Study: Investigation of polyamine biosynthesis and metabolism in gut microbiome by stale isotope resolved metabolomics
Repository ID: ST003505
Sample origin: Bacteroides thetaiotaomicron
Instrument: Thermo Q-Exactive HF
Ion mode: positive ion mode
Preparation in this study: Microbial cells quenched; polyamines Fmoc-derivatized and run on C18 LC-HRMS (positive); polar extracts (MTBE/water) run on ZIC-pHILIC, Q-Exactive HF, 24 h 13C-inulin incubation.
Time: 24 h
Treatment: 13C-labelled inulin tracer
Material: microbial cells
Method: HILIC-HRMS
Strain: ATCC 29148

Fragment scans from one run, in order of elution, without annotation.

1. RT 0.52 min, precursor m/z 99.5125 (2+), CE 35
{"masses": [62.3084, 67.3927, 64.7670, 59.9791, 126.9132, 62.1988, 59.9512, 73.1215, 67.3495, 64.7758, 70.1738, 70.1911, 70.1256, 122.8587, 123.0791, 57.9017, 145.5907, 62.5975, 55.8416, 62.3001, 54.5166, 58.9955], "heights": [1.00, 0.91, 0.86, 0.82, 0.76, 0.75, 0.74, 0.73, 0.73, 0.72, 0.71, 0.71, 0.71, 0.70, 0.68, 0.65, 0.65, 0.65, 0.64, 0.64, 0.63, 0.62]}

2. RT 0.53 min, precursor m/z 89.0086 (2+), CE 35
{"masses": [70.0658, 60.0452, 67.4622, 109.0262, 60.1146, 70.2598, 62.3688, 62.4325, 141.3563, 136.2268, 147.7467], "heights": [1.00, 0.94, 0.79, 0.69, 0.68, 0.66, 0.65, 0.63, 0.62, 0.60, 0.57]}

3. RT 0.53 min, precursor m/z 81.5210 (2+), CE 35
{"masses": [54.0346, 55.0550, 67.0424, 79.0549, 52.0190, 67.7201, 62.5693, 64.7583, 70.6133, 62.5230, 79.9198, 65.0707, 62.6072, 90.1104, 60.2570, 64.9883, 60.2003, 123.5643, 70.4723, 67.6451, 95.6626, 89.2103], "heights": [1.00, 0.32, 0.21, 0.14, 0.07, 0.07, 0.06, 0.06, 0.05, 0.05, 0.05, 0.05, 0.05, 0.04, 0.04, 0.04, 0.04, 0.04, 0.04, 0.04, 0.04, 0.04]}

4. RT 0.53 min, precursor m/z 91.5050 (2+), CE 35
{"masses": [62.7552, 182.4343, 73.4804, 60.3554, 62.7764, 73.5789, 100.3051, 60.4620, 87.3957, 65.2047, 87.5906, 117.4678, 62.7988, 66.6202, 94.0488, 102.3783, 93.4688, 53.3998, 81.7883, 57.9630, 55.2644, 55.7479], "heights": [1.00, 0.84, 0.83, 0.81, 0.81, 0.80, 0.79, 0.78, 0.76, 0.74, 0.74, 0.73, 0.72, 0.72, 0.72, 0.71, 0.70, 0.70, 0.69, 0.67, 0.66, 0.64]}

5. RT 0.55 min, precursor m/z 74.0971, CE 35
{"masses": [74.0970, 56.0502, 57.0343, 57.0536], "heights": [1.00, 0.10, 0.01, 0.01]}

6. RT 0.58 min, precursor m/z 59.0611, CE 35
{"masses": [59.0611, 58.0659], "heights": [1.00, 0.17]}

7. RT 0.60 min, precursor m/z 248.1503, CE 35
{"masses": [248.1501, 150.1028, 206.1397, 124.0873, 136.0871, 189.1136, 122.0715, 177.1133, 203.1293, 138.1027, 110.0717, 109.0764, 221.1396, 111.0918, 112.0873, 207.2502, 231.1249, 83.0610, 97.0763, 163.0982, 123.0919, 230.1401], "heights": [1.00, 0.24, 0.21, 0.21, 0.20, 0.20, 0.18, 0.17, 0.17, 0.17, 0.15, 0.15, 0.15, 0.14, 0.14, 0.14, 0.14, 0.14, 0.14, 0.13, 0.13, 0.13]}

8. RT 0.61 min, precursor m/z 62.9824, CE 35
{"masses": [62.9825, 60.2481, 60.2940, 58.0915, 51.1050, 60.2836, 53.1204, 56.6948], "heights": [1.00, 0.04, 0.04, 0.04, 0.03, 0.03, 0.03, 0.03]}

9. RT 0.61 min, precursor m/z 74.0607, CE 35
{"masses": [56.0502, 74.0607], "heights": [1.00, 0.90]}

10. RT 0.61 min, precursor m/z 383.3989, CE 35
{"masses": [304.8805, 128.9534, 203.8524, 203.8419, 338.3414, 74.0970, 136.0868, 67.9012, 177.1134, 67.9265, 212.7939, 179.1286, 189.1130, 134.0710, 97.0765, 109.0764, 361.2180, 80.0165, 303.3069], "heights": [1.00, 0.89, 0.88, 0.80, 0.79, 0.75, 0.69, 0.61, 0.59, 0.53, 0.49, 0.48, 0.47, 0.44, 0.44, 0.43, 0.43, 0.39, 0.39]}

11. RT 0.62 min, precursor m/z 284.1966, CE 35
{"masses": [257.1753, 258.1714, 163.0978, 148.0869, 239.1394, 189.1133, 201.1136, 228.1246, 215.1288, 176.1181, 245.9777, 230.1275, 100.8923, 97.0763, 121.0761, 134.0712, 174.1025, 203.1294, 137.1071, 89.0602, 257.1522, 187.0982], "heights": [1.00, 0.84, 0.74, 0.72, 0.64, 0.64, 0.63, 0.61, 0.61, 0.60, 0.59, 0.59, 0.58, 0.57, 0.57, 0.56, 0.56, 0.55, 0.54, 0.53, 0.52, 0.49]}

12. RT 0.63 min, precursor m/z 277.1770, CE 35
{"masses": [138.1027, 277.1792, 109.0763, 97.0764, 164.1183, 124.0872, 207.1241, 128.9537, 177.1138, 123.0920, 152.1183, 56.0503, 205.1448, 190.1093, 150.1029, 148.0871, 136.0870, 125.0711, 163.0979, 234.1352, 192.1491, 98.0717], "heights": [1.00, 0.97, 0.87, 0.78, 0.77, 0.73, 0.69, 0.63, 0.63, 0.58, 0.57, 0.57, 0.57, 0.55, 0.53, 0.53, 0.52, 0.50, 0.50, 0.49, 0.48, 0.47]}

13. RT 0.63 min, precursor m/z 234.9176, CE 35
{"masses": [128.9536, 207.1602], "heights": [1.00, 0.03]}

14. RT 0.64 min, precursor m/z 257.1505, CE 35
{"masses": [257.1503, 230.1401, 148.0873, 205.9746, 136.0869, 134.0715, 95.0606, 187.0975, 175.0981, 240.1244, 97.0764, 229.1445, 163.0978, 176.1055, 65.0626, 201.1136, 107.0604, 162.1025, 177.1134, 188.1187, 70.0658, 133.0761], "heights": [1.00, 0.43, 0.26, 0.25, 0.25, 0.23, 0.21, 0.20, 0.20, 0.20, 0.17, 0.17, 0.17, 0.17, 0.17, 0.16, 0.16, 0.15, 0.15, 0.15, 0.15, 0.15]}

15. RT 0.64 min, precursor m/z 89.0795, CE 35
{"masses": [89.0795, 70.0657, 72.0451, 72.0814, 71.0692], "heights": [1.00, 0.23, 0.09, 0.09, 0.04]}

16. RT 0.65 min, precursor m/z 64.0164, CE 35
{"masses": [51.7987, 51.8634, 50.3115, 56.3173], "heights": [1.00, 0.90, 0.72, 0.70]}

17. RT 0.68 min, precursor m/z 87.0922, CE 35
{"masses": [70.0658, 87.0922, 56.0502, 59.9389], "heights": [1.00, 0.46, 0.27, 0.15]}

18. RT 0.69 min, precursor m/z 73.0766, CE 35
{"masses": [56.0502, 73.0767, 55.0550, 57.0581], "heights": [1.00, 0.52, 0.09, 0.04]}

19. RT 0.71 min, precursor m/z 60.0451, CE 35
{"masses": [60.0451, 55.7857], "heights": [1.00, 0.03]}

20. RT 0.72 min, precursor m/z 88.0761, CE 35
{"masses": [88.0762, 70.0658], "heights": [1.00, 0.04]}

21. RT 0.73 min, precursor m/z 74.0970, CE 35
{"masses": [74.0970, 56.0502, 57.0343, 57.0454, 58.0295, 57.0536, 64.9889, 65.0323, 65.0356, 55.9433, 65.0671, 57.0436], "heights": [1.00, 0.14, 0.01, 0.01, 0.01, 0.01, 0.01, 0.01, 0.01, 0.01, 0.01, 0.01]}

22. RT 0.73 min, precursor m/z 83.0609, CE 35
{"masses": [83.0609, 56.0502, 80.0602, 62.6918, 73.5597, 59.4076, 70.5934, 73.6061, 66.8569, 76.6059, 70.5097, 55.8825], "heights": [1.00, 0.06, 0.02, 0.02, 0.02, 0.02, 0.02, 0.02, 0.02, 0.02, 0.01, 0.01]}

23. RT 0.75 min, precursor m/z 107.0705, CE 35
{"masses": [58.0660, 64.9213, 56.0062, 64.9883], "heights": [1.00, 0.49, 0.47, 0.47]}

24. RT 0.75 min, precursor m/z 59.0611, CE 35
{"masses": [59.0611, 57.2658], "heights": [1.00, 0.01]}

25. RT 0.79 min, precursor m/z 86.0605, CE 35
{"masses": [86.0605, 69.0341, 70.0658, 58.0659, 67.8803], "heights": [1.00, 0.20, 0.17, 0.08, 0.07]}

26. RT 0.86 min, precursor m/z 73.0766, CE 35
{"masses": [56.0502, 73.0767, 55.0550, 57.0581], "heights": [1.00, 0.46, 0.08, 0.06]}

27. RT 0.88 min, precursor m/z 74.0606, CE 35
{"masses": [56.0502, 74.0607, 57.0536, 67.0758, 71.9152, 64.9060], "heights": [1.00, 0.36, 0.04, 0.03, 0.03, 0.03]}

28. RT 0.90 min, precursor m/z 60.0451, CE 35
{"masses": [60.0452, 54.1626, 57.6078, 54.1590, 54.1816, 56.1759, 56.1667, 58.1907, 58.0116, 56.1629, 56.1779, 52.3263, 56.9899, 58.4786, 56.1708], "heights": [1.00, 0.03, 0.03, 0.03, 0.02, 0.02, 0.02, 0.02, 0.02, 0.02, 0.02, 0.02, 0.02, 0.02, 0.02]}

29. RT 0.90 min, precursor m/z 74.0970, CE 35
{"masses": [74.0970, 56.0502, 70.8198, 67.9139, 65.3728, 68.0236, 54.9987], "heights": [1.00, 0.17, 0.01, 0.01, 0.01, 0.01, 0.01]}

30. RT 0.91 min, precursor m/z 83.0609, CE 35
{"masses": [83.0609, 56.0502, 56.4457, 56.1091, 73.5390, 65.1234, 57.7588, 60.8212, 65.2367], "heights": [1.00, 0.07, 0.03, 0.03, 0.03, 0.02, 0.02, 0.02, 0.02]}

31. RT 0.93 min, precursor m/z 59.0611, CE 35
{"masses": [59.0611, 55.9742, 53.9168], "heights": [1.00, 0.01, 0.01]}

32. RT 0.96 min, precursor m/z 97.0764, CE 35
{"masses": [97.0765, 81.0453, 56.0502, 70.0657, 71.0610, 69.0453, 60.0521, 54.0644], "heights": [1.00, 0.13, 0.11, 0.10, 0.07, 0.06, 0.04, 0.04]}

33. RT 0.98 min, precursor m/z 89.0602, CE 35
{"masses": [72.0451, 70.0658, 72.0815, 63.0732], "heights": [1.00, 0.76, 0.32, 0.10]}

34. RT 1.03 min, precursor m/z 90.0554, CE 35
{"masses": [72.0451, 72.0814, 73.9346, 80.9636], "heights": [1.00, 0.87, 0.07, 0.07]}

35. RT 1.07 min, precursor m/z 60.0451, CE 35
{"masses": [60.0451, 51.1325, 52.4933], "heights": [1.00, 0.03, 0.02]}

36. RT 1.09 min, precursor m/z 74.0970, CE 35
{"masses": [74.0971, 56.0502, 67.6450, 57.0342, 62.6556, 65.0003, 65.1037, 62.2609, 62.6623, 65.1208, 66.6968, 69.0312, 56.9074, 65.0726, 65.0490], "heights": [1.00, 0.13, 0.01, 0.01, 0.01, 0.01, 0.01, 0.01, 0.01, 0.01, 0.01, 0.01, 0.01, 0.01, 0.01]}

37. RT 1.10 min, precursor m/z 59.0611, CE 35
{"masses": [59.0611, 58.0659], "heights": [1.00, 0.05]}

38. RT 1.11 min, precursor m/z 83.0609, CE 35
{"masses": [83.0609, 56.0503, 57.0743, 57.9232], "heights": [1.00, 0.06, 0.03, 0.03]}

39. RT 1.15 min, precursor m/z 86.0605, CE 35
{"masses": [86.0606, 69.0340, 70.0657, 76.9002], "heights": [1.00, 0.22, 0.16, 0.06]}

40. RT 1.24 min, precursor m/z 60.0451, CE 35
{"masses": [60.0451, 56.6537, 54.3852], "heights": [1.00, 0.02, 0.02]}

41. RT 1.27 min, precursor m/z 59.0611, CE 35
{"masses": [59.0611, 57.0072], "heights": [1.00, 0.01]}

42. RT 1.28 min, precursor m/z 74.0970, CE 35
{"masses": [74.0970, 56.0502, 57.0536, 57.0454, 60.3853, 56.1261, 57.0343, 54.1391, 60.4200, 58.2245, 59.1929, 60.4822, 62.7291], "heights": [1.00, 0.14, 0.02, 0.02, 0.01, 0.01, 0.01, 0.01, 0.01, 0.01, 0.01, 0.01, 0.01]}

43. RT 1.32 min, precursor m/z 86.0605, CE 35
{"masses": [86.0605, 69.0341, 62.9375, 51.9403], "heights": [1.00, 0.12, 0.07, 0.06]}

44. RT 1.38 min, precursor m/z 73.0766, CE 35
{"masses": [56.0503, 73.0767, 55.0551, 57.0343, 57.0581], "heights": [1.00, 0.46, 0.06, 0.05, 0.03]}

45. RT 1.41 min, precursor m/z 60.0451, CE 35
{"masses": [59.0611, 60.0451, 60.0564, 60.0815], "heights": [1.00, 0.39, 0.12, 0.07]}

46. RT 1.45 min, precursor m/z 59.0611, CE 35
{"masses": [59.0611, 58.0659, 59.0866, 59.0882, 59.0348], "heights": [1.00, 0.06, 0.01, 0.01, 0.01]}

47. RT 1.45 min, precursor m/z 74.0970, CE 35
{"masses": [74.0971, 56.0503, 57.0342, 57.0536, 58.0295, 70.5107, 57.1146, 67.6274, 58.1130, 62.8154, 64.3152], "heights": [1.00, 0.37, 0.09, 0.03, 0.02, 0.01, 0.01, 0.01, 0.01, 0.01, 0.01]}

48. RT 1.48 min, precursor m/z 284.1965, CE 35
{"masses": [193.1341, 239.1397, 55.9368, 89.9418, 118.8774, 206.2624, 102.0867, 65.0686, 118.8822, 63.9235], "heights": [1.00, 0.90, 0.54, 0.54, 0.53, 0.53, 0.51, 0.50, 0.47, 0.45]}

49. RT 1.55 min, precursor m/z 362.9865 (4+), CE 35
{"masses": [202.1074, 143.0941, 123.1170, 216.1230, 102.0917, 169.0972, 145.0496, 284.6837, 346.1791, 184.1331, 245.1494, 284.1846, 285.1834, 227.1389, 240.1706, 302.1963, 324.2163, 485.2869, 203.1106, 193.1384, 120.0577, 124.1202], "heights": [1.00, 0.55, 0.55, 0.27, 0.23, 0.22, 0.22, 0.17, 0.17, 0.15, 0.15, 0.12, 0.10, 0.10, 0.10, 0.10, 0.09, 0.09, 0.08, 0.08, 0.07, 0.07]}

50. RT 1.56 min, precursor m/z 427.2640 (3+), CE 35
{"masses": [202.1073, 216.1230, 123.1170, 143.0941, 184.1333, 145.0495, 250.1542, 159.0653, 285.1815, 284.6833, 284.1851, 355.8903, 356.2241, 324.2166, 102.0916, 203.1108, 326.2681, 485.2870, 416.2270, 284.5172, 311.2946, 326.7704], "heights": [1.00, 0.70, 0.50, 0.37, 0.27, 0.23, 0.20, 0.20, 0.19, 0.18, 0.17, 0.16, 0.14, 0.13, 0.11, 0.11, 0.11, 0.10, 0.10, 0.10, 0.09, 0.09]}

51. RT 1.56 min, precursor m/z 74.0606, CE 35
{"masses": [56.0502, 74.0607, 57.0342, 57.0536, 68.1006, 70.9079, 68.0942, 70.8796, 70.9010, 62.9944], "heights": [1.00, 0.48, 0.14, 0.05, 0.04, 0.04, 0.04, 0.04, 0.03, 0.03]}

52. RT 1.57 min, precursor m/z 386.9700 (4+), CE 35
{"masses": [202.1073, 123.1170, 143.0940, 216.1230, 145.0495, 304.8752, 204.1019, 284.1856, 250.1542, 184.1332, 198.0253, 245.1494, 118.0688, 227.1388, 324.2166, 318.1742, 157.8417, 124.1204, 228.1232, 416.2260, 203.1105, 143.6010], "heights": [1.00, 0.57, 0.57, 0.29, 0.27, 0.25, 0.20, 0.19, 0.16, 0.16, 0.16, 0.14, 0.13, 0.12, 0.11, 0.10, 0.10, 0.10, 0.10, 0.09, 0.09, 0.09]}

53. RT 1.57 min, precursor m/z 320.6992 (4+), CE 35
{"masses": [202.1074, 123.1169, 143.0941, 216.1230, 303.3046, 184.1333, 95.0860, 250.1540, 145.0494, 109.1013, 97.1016, 159.0653, 135.1168, 114.5654, 245.1496, 121.1013, 111.1170, 203.0633, 416.2281, 304.8803, 190.1244, 213.6395], "heights": [1.00, 0.82, 0.79, 0.65, 0.46, 0.30, 0.29, 0.28, 0.27, 0.21, 0.19, 0.18, 0.17, 0.17, 0.15, 0.15, 0.14, 0.13, 0.13, 0.12, 0.12, 0.11]}

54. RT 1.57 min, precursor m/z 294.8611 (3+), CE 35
{"masses": [202.1072, 123.1169, 143.0941, 216.1229, 102.0917, 302.1963, 81.0704, 145.0493, 193.1389, 223.4874, 245.1498, 159.0651, 120.0577, 250.1547, 184.1333, 114.5654, 227.1391, 203.1107, 162.0765, 84.0813, 99.0444, 221.1168], "heights": [1.00, 0.75, 0.72, 0.53, 0.38, 0.31, 0.28, 0.26, 0.24, 0.22, 0.17, 0.16, 0.15, 0.15, 0.13, 0.12, 0.11, 0.10, 0.10, 0.10, 0.10, 0.09]}

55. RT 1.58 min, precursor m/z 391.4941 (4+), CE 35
{"masses": [149.0233, 202.1073, 216.1230, 123.1170, 143.0941, 284.6832, 145.0495, 250.1543, 184.1333, 284.1853, 285.1831, 159.0652, 384.7351, 114.5655, 245.1498, 167.0339, 143.5958, 324.2165, 203.1109, 416.2285, 284.5170, 228.1228], "heights": [1.00, 0.61, 0.39, 0.35, 0.29, 0.16, 0.14, 0.13, 0.13, 0.12, 0.10, 0.09, 0.09, 0.09, 0.08, 0.08, 0.07, 0.07, 0.07, 0.06, 0.06, 0.05]}

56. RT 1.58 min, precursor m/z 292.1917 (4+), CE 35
{"masses": [202.1073, 123.1169, 143.0941, 216.1231, 193.1387, 304.8746, 145.0495, 102.0915, 81.0704, 184.1333, 302.1964, 250.1543, 245.1492, 159.0653, 143.5959, 284.1852, 190.1246, 114.5654, 227.1392, 84.0813, 124.1204, 345.2383], "heights": [1.00, 0.74, 0.61, 0.40, 0.31, 0.26, 0.26, 0.25, 0.24, 0.24, 0.16, 0.16, 0.15, 0.14, 0.14, 0.12, 0.12, 0.12, 0.11, 0.11, 0.10, 0.10]}

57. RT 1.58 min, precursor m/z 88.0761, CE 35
{"masses": [88.0762, 70.0658, 72.0450, 56.0378], "heights": [1.00, 0.07, 0.03, 0.01]}

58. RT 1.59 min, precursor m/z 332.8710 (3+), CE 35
{"masses": [202.1072, 143.0941, 216.1229, 123.1170, 250.1541, 159.0652, 244.1331, 416.2271, 145.0495, 81.0704, 190.1247, 223.0636, 184.1331, 245.1493, 114.5654, 261.4978, 99.0444, 304.8716, 102.0916, 84.0813, 203.1109, 143.5959], "heights": [1.00, 0.81, 0.81, 0.74, 0.31, 0.26, 0.26, 0.24, 0.24, 0.23, 0.21, 0.21, 0.18, 0.18, 0.16, 0.15, 0.14, 0.14, 0.13, 0.12, 0.12, 0.11]}

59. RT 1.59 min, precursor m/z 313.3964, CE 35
{"masses": [202.1074, 143.0942, 123.1170, 216.1230, 145.0494, 184.1331, 243.1467, 190.1251, 245.1494, 227.1390, 250.1541, 114.5653, 261.4982, 143.5959, 190.4585, 284.1854, 264.6676, 228.1233, 250.6562, 159.0650, 203.1108, 284.6827], "heights": [1.00, 0.67, 0.53, 0.34, 0.22, 0.18, 0.18, 0.17, 0.14, 0.13, 0.13, 0.13, 0.11, 0.10, 0.09, 0.09, 0.08, 0.08, 0.07, 0.07, 0.06, 0.06]}

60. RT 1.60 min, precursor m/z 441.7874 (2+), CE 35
{"masses": [202.1073, 216.1230, 123.1170, 334.7274, 102.0917, 441.7877, 284.6830, 84.0813, 184.1331, 284.1858, 143.0941, 81.0704, 159.0653, 285.1813, 104.0709, 335.2291, 145.0496, 120.0576, 234.1772, 391.7436, 324.2172, 245.1496], "heights": [1.00, 0.94, 0.83, 0.58, 0.55, 0.45, 0.41, 0.30, 0.30, 0.28, 0.27, 0.25, 0.23, 0.23, 0.21, 0.19, 0.18, 0.18, 0.16, 0.16, 0.15, 0.15]}
